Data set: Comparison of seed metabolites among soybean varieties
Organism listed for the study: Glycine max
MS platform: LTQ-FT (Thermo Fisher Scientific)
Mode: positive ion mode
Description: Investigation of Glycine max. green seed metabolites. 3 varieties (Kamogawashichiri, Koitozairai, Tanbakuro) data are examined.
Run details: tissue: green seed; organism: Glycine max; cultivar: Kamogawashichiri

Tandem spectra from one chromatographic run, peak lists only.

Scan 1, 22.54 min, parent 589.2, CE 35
Major (over 15%): m/z 175.1 291.3 323.2 324.6 325.3
Minor (up to 15%): m/z 201.2 311.1 326.3 541.1 559.2

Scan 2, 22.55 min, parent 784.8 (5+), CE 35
Major (over 15%): m/z 765.1 944.3 955.8 956.6
Minor (up to 15%): m/z 938.1 943.7 945.0 949.1 951.6 952.7

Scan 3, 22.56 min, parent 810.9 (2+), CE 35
Major (over 15%): m/z 665.9 666.6 680.2 681.1 723.1 736.4 737.1 788.2 1164.7 1165.7

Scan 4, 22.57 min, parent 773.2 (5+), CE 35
Major (over 15%): m/z 929.7 941.3 942.0
Minor (up to 15%): m/z 753.5 904.7 924.0 930.6 934.6 937.4 938.3

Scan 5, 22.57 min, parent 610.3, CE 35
Major (over 15%): m/z 195.1 397.3 398.3 448.3 449.3 577.3
Minor (up to 15%): m/z 236.3 365.2 368.2 436.2

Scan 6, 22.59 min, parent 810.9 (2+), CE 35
Major (over 15%): m/z 666.1 680.1 722.7 736.7 737.7 788.2 1164.6 1165.6
Minor (up to 15%): m/z 681.1 1222.7

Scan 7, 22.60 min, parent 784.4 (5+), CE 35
Major (over 15%): m/z 944.0 955.7 956.5
Minor (up to 15%): m/z 764.9 765.6 919.8 938.1 948.9 951.4 952.3

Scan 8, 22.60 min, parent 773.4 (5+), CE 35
Major (over 15%): m/z 930.2 941.9
Minor (up to 15%): m/z 753.7 905.0 905.8 924.0 929.4 934.6 938.1 942.9

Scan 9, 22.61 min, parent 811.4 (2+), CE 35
Major (over 15%): m/z 666.1 680.1 681.2 722.7 736.4 737.2 788.2 793.7 1164.6 1165.6

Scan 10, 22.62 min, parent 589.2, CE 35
Major (over 15%): m/z 175.2 255.2 291.3 323.3 325.3 326.3 559.2
Minor (up to 15%): m/z 311.3 324.3 434.6

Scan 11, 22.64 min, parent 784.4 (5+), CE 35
Major (over 15%): m/z 944.4 956.2
Minor (up to 15%): m/z 765.1 912.3 919.5 943.7 948.9 951.6 952.4 955.5

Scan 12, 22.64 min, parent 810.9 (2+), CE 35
Major (over 15%): m/z 666.2 680.2 722.6 736.4 737.1 788.2 1164.6 1165.7 1221.7
Minor (up to 15%): m/z 681.1

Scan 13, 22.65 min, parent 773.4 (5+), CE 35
Major (over 15%): m/z 929.6 941.8
Minor (up to 15%): m/z 753.5 905.2 923.8 925.1 930.3 937.0 938.2 943.0

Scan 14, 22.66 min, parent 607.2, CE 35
Major (over 15%): m/z 341.2 395.3 396.4
Minor (up to 15%): m/z 219.2 323.4 325.1 363.3 393.2 397.4 589.1

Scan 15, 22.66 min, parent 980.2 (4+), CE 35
Major (over 15%): m/z 934.1 951.5 955.7 957.5 1206.6 1215.7 1216.6 1265.0 1274.0 1274.7

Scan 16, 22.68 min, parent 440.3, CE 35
Major (over 15%): m/z 259.0 295.0
Minor (up to 15%): m/z 145.1 163.0 217.1 225.2 241.0 243.3 273.1 277.2

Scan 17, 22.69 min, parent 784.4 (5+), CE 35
Major (over 15%): m/z 944.3 956.2
Minor (up to 15%): m/z 765.1 919.2 943.5 948.8 951.4 952.3 952.9 955.6

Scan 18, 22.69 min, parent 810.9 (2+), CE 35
Major (over 15%): m/z 666.2 680.2 722.7 736.7 737.6 788.2 1164.6 1165.7
Minor (up to 15%): m/z 1065.5 1221.7

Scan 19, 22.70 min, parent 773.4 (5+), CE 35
Major (over 15%): m/z 929.8 941.7 942.6
Minor (up to 15%): m/z 753.7 905.0 923.2 924.1 934.6 937.3 938.2

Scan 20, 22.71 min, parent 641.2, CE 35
Major (over 15%): m/z 209.3 443.0 622.2 623.0
Minor (up to 15%): m/z 181.0 207.1 425.0 607.4 608.4 613.5

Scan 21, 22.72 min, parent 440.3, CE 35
Major (over 15%): m/z 163.0 258.9 276.9 295.0
Minor (up to 15%): m/z 145.2 216.9 225.2 241.0 243.2 273.0

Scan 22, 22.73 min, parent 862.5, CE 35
Major (over 15%): m/z 440.2
Minor (up to 15%): m/z 259.0 277.1 294.7 295.4 834.6 839.0

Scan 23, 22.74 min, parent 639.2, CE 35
Major (over 15%): m/z 207.2 415.1 621.1
Minor (up to 15%): m/z 181.3 396.9 428.5 440.9 575.6 607.3 620.4

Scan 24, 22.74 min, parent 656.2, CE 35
Major (over 15%): m/z 207.2 415.0 620.5 621.1
Minor (up to 15%): m/z 397.2 432.7 441.0 443.0 638.3 639.0

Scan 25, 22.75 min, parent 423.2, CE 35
Major (over 15%): m/z 243.3 259.0 294.9 404.7
Minor (up to 15%): m/z 162.8 207.1 241.0 277.0 312.8 405.4

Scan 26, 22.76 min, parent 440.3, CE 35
Major (over 15%): m/z 259.0 277.1 295.0
Minor (up to 15%): m/z 145.0 163.0 217.1 225.3 241.0 243.1 273.2

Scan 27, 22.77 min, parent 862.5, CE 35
Major (over 15%): m/z 295.0 440.1
Minor (up to 15%): m/z 241.2 259.0 773.5

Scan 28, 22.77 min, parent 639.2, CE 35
Major (over 15%): m/z 207.1 415.1 621.0
Minor (up to 15%): m/z 181.2 385.3 397.0 416.2 423.3 441.0 607.4

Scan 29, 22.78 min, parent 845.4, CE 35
Major (over 15%): m/z 259.0 276.9 295.2 325.0 399.5 427.0 493.2 578.9 620.0 645.4

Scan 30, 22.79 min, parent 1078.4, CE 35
Major (over 15%): m/z 440.0 621.0 638.3
Minor (up to 15%): m/z 397.3 415.0 441.1 931.6 966.3 970.9 980.6

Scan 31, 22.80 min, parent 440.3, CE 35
Major (over 15%): m/z 259.0 295.0
Minor (up to 15%): m/z 145.1 163.1 217.1 225.2 241.2 243.1 273.0 277.1

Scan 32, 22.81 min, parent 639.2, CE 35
Major (over 15%): m/z 207.2 415.2 621.0
Minor (up to 15%): m/z 181.1 206.5 397.2 440.7 607.5 608.5 620.3

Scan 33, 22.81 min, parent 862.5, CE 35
Major (over 15%): m/z 295.0 440.2
Minor (up to 15%): m/z 258.9

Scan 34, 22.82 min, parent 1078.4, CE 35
Major (over 15%): m/z 415.2 440.2 620.9 638.5
Minor (up to 15%): m/z 383.1 655.9 751.0 811.5 867.1 966.9

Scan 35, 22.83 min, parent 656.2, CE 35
Major (over 15%): m/z 207.1 415.0 441.0 621.0
Minor (up to 15%): m/z 397.1 414.4 432.7 638.2 638.9

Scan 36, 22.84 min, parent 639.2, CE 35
Major (over 15%): m/z 207.2 415.1 621.0
Minor (up to 15%): m/z 181.2 385.3 397.2 423.0 441.0 497.6 619.3

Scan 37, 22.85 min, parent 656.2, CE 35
Major (over 15%): m/z 207.1 415.0 620.5 621.2
Minor (up to 15%): m/z 397.1 432.5 441.1 579.2 638.6

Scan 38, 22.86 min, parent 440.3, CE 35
Major (over 15%): m/z 259.0 276.9 295.0
Minor (up to 15%): m/z 145.0 163.0 217.0 225.2 241.0 243.2 273.1

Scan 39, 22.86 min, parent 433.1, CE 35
Major (over 15%): m/z 181.2 397.1 414.5 415.1
Minor (up to 15%): m/z 199.3 235.3 271.1 272.1 369.3 413.0

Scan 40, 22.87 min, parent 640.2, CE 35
Major (over 15%): m/z 207.1 620.9
Minor (up to 15%): m/z 181.2 208.3 397.1 415.1 441.2 607.3 622.0 623.3

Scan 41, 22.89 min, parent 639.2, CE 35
Major (over 15%): m/z 207.2 621.1
Minor (up to 15%): m/z 181.1 385.1 397.2 415.1 423.1 441.0 607.4 620.4

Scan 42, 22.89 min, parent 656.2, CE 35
Major (over 15%): m/z 207.1 415.1 441.0 621.1
Minor (up to 15%): m/z 397.2 414.4 432.9 620.4 638.7

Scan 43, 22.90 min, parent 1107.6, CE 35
Major (over 15%): m/z 421.4 439.3 457.3 579.2 597.4 615.4 764.9 945.1
Minor (up to 15%): m/z 553.2 589.1

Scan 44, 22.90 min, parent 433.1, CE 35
Major (over 15%): m/z 181.2 271.2 397.2 414.4 415.1
Minor (up to 15%): m/z 269.3 272.4 390.7 416.5 423.8

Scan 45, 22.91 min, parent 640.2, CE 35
Major (over 15%): m/z 181.2 207.2 415.1 621.0 623.4
Minor (up to 15%): m/z 208.2 397.1 440.9 607.4 622.2

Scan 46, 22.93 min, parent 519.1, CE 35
Major (over 15%): m/z 271.1
Minor (up to 15%): m/z 272.2 433.0

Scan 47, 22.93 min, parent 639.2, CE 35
Major (over 15%): m/z 207.2 415.1 621.0
Minor (up to 15%): m/z 181.1 357.2 397.3 398.1 423.3 607.5 613.4

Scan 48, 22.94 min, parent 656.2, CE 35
Major (over 15%): m/z 207.2 415.1 441.1 620.4 621.0
Minor (up to 15%): m/z 397.1 414.5 432.7 579.3 638.7

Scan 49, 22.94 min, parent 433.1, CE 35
Major (over 15%): m/z 181.2 271.1 272.2 397.1 414.4 415.1
Minor (up to 15%): m/z 127.2 335.2 404.2 413.6

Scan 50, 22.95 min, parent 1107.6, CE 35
Major (over 15%): m/z 421.5 439.4 457.4 579.4 597.3 615.4 764.9 945.3
Minor (up to 15%): m/z 423.2 588.9

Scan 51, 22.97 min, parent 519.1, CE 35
Major (over 15%): m/z 271.2
Minor (up to 15%): m/z 272.2 433.1

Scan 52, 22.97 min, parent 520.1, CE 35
Major (over 15%): m/z 271.1
Minor (up to 15%): m/z 272.1 273.1 433.0

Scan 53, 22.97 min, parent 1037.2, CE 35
Major (over 15%): m/z 519.1 980.7
Minor (up to 15%): m/z 433.2 478.5 507.6 561.6 765.9 787.4 905.8 931.7

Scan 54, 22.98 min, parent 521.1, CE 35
Major (over 15%): m/z 271.1 272.2
Minor (up to 15%): m/z 273.3 433.1

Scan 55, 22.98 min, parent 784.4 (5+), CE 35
Major (over 15%): m/z 956.2
Minor (up to 15%): m/z 765.1 919.1 919.7 937.3 938.2 943.8 944.5 952.6 955.3

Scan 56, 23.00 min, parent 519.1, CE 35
Major (over 15%): m/z 271.1
Minor (up to 15%): m/z 272.2 433.1

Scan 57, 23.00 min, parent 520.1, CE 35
Major (over 15%): m/z 271.1 272.1
Minor (up to 15%): m/z 273.3 433.1

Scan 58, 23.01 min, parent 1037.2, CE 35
Major (over 15%): m/z 519.1
Minor (up to 15%): m/z 433.4 638.4 684.3 812.1 903.8 931.4 936.0 962.9 966.8

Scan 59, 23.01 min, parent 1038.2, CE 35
Major (over 15%): m/z 519.2
Minor (up to 15%): m/z 976.1

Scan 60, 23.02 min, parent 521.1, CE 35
Major (over 15%): m/z 271.1 272.1
Minor (up to 15%): m/z 273.2 433.2

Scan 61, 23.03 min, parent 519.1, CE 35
Major (over 15%): m/z 271.1
Minor (up to 15%): m/z 272.1 433.1

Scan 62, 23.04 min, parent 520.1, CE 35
Major (over 15%): m/z 271.1 272.1
Minor (up to 15%): m/z 433.1

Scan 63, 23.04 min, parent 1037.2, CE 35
Major (over 15%): m/z 519.2
Minor (up to 15%): m/z 579.1 709.5

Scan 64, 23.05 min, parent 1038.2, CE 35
Major (over 15%): m/z 519.1
Minor (up to 15%): m/z 520.1

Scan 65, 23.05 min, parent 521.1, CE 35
Major (over 15%): m/z 271.2 272.2
Minor (up to 15%): m/z 273.2 433.1

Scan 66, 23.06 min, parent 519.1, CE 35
Major (over 15%): m/z 271.1
Minor (up to 15%): m/z 272.1 433.1

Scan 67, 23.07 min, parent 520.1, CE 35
Major (over 15%): m/z 271.2 272.2
Minor (up to 15%): m/z 273.2 433.1

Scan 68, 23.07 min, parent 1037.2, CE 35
Major (over 15%): m/z 519.2
Minor (up to 15%): m/z 433.3 461.3 811.3 843.6 923.5 975.8

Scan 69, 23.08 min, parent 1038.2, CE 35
Major (over 15%): m/z 519.1
Minor (up to 15%): m/z 810.7

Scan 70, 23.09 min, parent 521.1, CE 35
Major (over 15%): m/z 271.1 272.1
Minor (up to 15%): m/z 273.1 433.1

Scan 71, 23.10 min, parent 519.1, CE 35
Major (over 15%): m/z 271.1
Minor (up to 15%): m/z 272.2 433.1

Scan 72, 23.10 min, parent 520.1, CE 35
Major (over 15%): m/z 271.1
Minor (up to 15%): m/z 272.1 433.1

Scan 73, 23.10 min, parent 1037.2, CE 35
Major (over 15%): m/z 518.7 519.3
Minor (up to 15%): m/z 366.8 630.7 810.7 891.5 951.8 1015.7

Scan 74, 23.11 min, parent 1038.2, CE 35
Major (over 15%): m/z 519.2

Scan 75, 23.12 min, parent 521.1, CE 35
Major (over 15%): m/z 271.1 272.1
Minor (up to 15%): m/z 273.2 433.1

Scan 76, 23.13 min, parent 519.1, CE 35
Major (over 15%): m/z 271.1
Minor (up to 15%): m/z 272.2 433.1

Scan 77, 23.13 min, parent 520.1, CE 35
Major (over 15%): m/z 271.1 272.1
Minor (up to 15%): m/z 273.1 433.1

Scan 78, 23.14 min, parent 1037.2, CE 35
Major (over 15%): m/z 519.0
Minor (up to 15%): m/z 398.4 495.2 519.6 556.7 638.4 722.4 802.5 975.8

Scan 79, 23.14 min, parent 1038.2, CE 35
Major (over 15%): m/z 519.2

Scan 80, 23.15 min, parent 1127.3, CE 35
Major (over 15%): m/z 519.1 609.4 966.7 980.9 1066.7 1067.8 1106.8
Minor (up to 15%): m/z 981.7 995.7 1107.8

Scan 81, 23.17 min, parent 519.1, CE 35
Major (over 15%): m/z 271.1
Minor (up to 15%): m/z 272.1 433.1

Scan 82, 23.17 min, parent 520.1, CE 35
Major (over 15%): m/z 271.2
Minor (up to 15%): m/z 272.2 433.0

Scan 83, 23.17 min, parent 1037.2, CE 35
Major (over 15%): m/z 519.1 810.6 977.4
Minor (up to 15%): m/z 337.2 472.6 799.5 820.7 881.1 932.6 1017.6

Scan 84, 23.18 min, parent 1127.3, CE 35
Major (over 15%): m/z 519.1 609.4 966.3 980.8 1066.6 1067.7 1106.8
Minor (up to 15%): m/z 967.3 1068.7 1107.7

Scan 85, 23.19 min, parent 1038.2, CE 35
Major (over 15%): m/z 519.0 519.7 966.4
Minor (up to 15%): m/z 811.7 981.3

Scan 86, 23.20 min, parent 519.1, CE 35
Major (over 15%): m/z 271.2
Minor (up to 15%): m/z 272.2 433.1

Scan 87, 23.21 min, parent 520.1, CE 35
Major (over 15%): m/z 271.1
Minor (up to 15%): m/z 272.2 433.1

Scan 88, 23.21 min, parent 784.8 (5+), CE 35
Major (over 15%): m/z 956.2
Minor (up to 15%): m/z 765.0 919.0 919.7 931.4 938.4 943.8 944.4 951.5 952.6

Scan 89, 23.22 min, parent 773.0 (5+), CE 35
Major (over 15%): m/z 929.8 941.6 942.3
Minor (up to 15%): m/z 753.8 904.8 923.9 930.6 934.9 937.8 938.5

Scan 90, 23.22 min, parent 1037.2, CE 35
Major (over 15%): m/z 519.1
Minor (up to 15%): m/z 418.4 811.1 923.7 948.8 985.1 1002.6 1004.7 1019.6

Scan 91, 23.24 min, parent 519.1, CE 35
Major (over 15%): m/z 271.1
Minor (up to 15%): m/z 272.1 433.1

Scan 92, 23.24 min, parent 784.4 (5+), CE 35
Major (over 15%): m/z 943.7 944.3 955.6 956.4
Minor (up to 15%): m/z 764.9 765.6 919.2 945.4 951.8 952.5

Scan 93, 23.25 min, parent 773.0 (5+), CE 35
Major (over 15%): m/z 929.7 941.4 942.1
Minor (up to 15%): m/z 753.8 904.9 905.9 924.0 930.5 937.1 938.5

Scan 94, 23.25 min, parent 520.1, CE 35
Major (over 15%): m/z 271.2 272.1
Minor (up to 15%): m/z 273.2 433.0

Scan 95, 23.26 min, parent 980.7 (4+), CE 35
Major (over 15%): m/z 929.9 934.3 951.3 956.1 1206.5 1207.6 1216.1 1217.1 1225.8 1274.1

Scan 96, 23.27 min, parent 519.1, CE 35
Major (over 15%): m/z 271.2
Minor (up to 15%): m/z 272.2 433.1

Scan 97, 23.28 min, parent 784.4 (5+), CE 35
Major (over 15%): m/z 944.1 955.8 956.6
Minor (up to 15%): m/z 765.0 919.2 938.2 945.0 949.3 951.6 952.3

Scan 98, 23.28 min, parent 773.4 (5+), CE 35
Major (over 15%): m/z 929.7 941.9
Minor (up to 15%): m/z 753.7 905.7 923.9 930.5 934.8 936.9 938.3 941.1

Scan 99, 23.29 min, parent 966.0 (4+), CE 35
Major (over 15%): m/z 919.9 934.6 938.3 941.4 1153.9 1207.0 1216.0 1216.8 1254.8 1255.5

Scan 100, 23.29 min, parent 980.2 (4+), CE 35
Major (over 15%): m/z 934.1 935.0 956.2 1206.4 1207.4 1215.9 1216.8 1268.3 1274.0 1274.6
